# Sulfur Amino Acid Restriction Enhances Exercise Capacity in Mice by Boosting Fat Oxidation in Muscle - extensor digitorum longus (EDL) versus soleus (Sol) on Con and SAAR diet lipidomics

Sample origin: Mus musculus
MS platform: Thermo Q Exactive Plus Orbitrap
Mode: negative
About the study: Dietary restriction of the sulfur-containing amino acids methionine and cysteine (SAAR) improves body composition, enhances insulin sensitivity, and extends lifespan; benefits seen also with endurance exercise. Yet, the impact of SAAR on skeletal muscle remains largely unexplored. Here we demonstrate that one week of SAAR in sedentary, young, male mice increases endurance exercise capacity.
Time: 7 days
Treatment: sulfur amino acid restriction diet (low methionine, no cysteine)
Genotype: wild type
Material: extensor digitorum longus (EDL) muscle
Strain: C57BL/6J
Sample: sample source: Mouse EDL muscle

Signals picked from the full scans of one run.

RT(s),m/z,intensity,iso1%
1022,814.634,1.2e5,-
1024,804.449,1.1e6,38
1024,829.801,3.5e5,53
1024,752.677,3.4e5,34
1024,987.750,1.9e5,59
1024,901.741,1.9e5,57
1024,551.338,1.3e5,-
1025,917.708,1.2e6,62
1025,573.468,6.7e5,-
1025,914.730,3.3e5,64
1025,559.452,3.3e5,50
1025,723.479,2.9e5,92
1025,690.643,2.3e5,-
1025,890.684,1.9e5,-
1027,726.663,8.2e5,40
1027,683.639,4.7e5,-
1027,519.432,3.6e5,42
1027,731.584,3.5e5,42
1027,747.980,2.5e5,-
1028,711.558,1.2e6,49
1028,575.577,3.0e5,43
1028,729.712,2.3e5,48
1028,762.510,2.2e5,-
1028,788.522,1.5e5,-
1028,784.624,1.2e5,-
1029,574.471,3.4e5,-
1029,653.469,2.3e5,67
1029,713.668,1.8e5,49
1029,593.552,1.8e5,41
1029,702.618,1.6e5,-
1029,803.785,1.2e5,75
1031,738.662,7.0e5,-
1031,707.585,4.3e5,45
1031,967.722,2.4e5,59
1031,904.700,1.5e5,78
1031,714.619,1.4e5,-
1031,527.447,1.4e5,-
1031,937.735,1.2e5,-
1032,859.848,1.3e5,-
1032,755.582,1.2e5,-
1032,639.594,1.2e5,-
1034,825.641,3.4e5,53
1034,894.369,1.5e5,-
1034,890.859,1.3e5,-
1035,770.363,6.7e5,33
1035,679.636,4.0e5,35
1035,822.757,2.1e5,48
1035,946.790,1.4e5,-
1035,898.735,1.4e5,-
1035,990.628,1.3e5,80
1035,795.738,1.1e5,-
1036,720.652,6.3e5,47
1036,597.583,2.7e5,41
1036,906.672,2.7e5,74
1036,713.572,2.5e5,45
1036,681.677,2.3e5,-
1036,963.749,2.2e5,67
1036,919.680,2.0e5,73
1036,731.729,1.7e5,57
1036,933.688,1.5e5,-
1036,796.704,1.3e5,-
1036,669.567,1.3e5,-
1038,615.550,1.9e5,-
1038,745.744,1.8e5,51
1038,589.593,1.4e5,-
1038,678.643,1.2e5,-
1039,591.572,1.6e5,-
1039,758.976,1.5e5,-
1039,463.452,1.5e5,-
1041,459.327,4.8e5,-
1041,893.709,4.6e5,57
1041,989.766,2.3e5,45
1041,585.438,1.6e5,-
1041,575.482,1.2e5,-
1042,828.651,1.1e6,51
1042,809.610,5.0e5,63
1042,748.486,3.1e5,-
1042,827.620,3.0e5,-
1042,887.642,2.7e5,72
1042,697.565,2.0e5,-
1042,773.776,1.5e5,-
1042,766.694,1.4e5,-
1042,757.647,1.4e5,-
1043,773.671,1.9e5,-
1043,303.233,1.4e5,-
1043,863.595,1.3e5,-
1045,696.654,5.5e5,45
1045,770.689,2.3e5,-
1045,911.818,1.2e5,-
1046,724.486,4.8e5,87
1046,533.447,3.8e5,42
1046,747.480,2.0e5,-
1046,737.996,1.9e5,-
1046,972.711,1.5e5,64
1048,666.641,7.7e5,43
1048,707.668,4.7e5,-
1048,565.521,3.5e5,42
1048,945.695,2.8e5,76
1048,752.676,2.6e5,61
1048,758.963,2.4e5,-
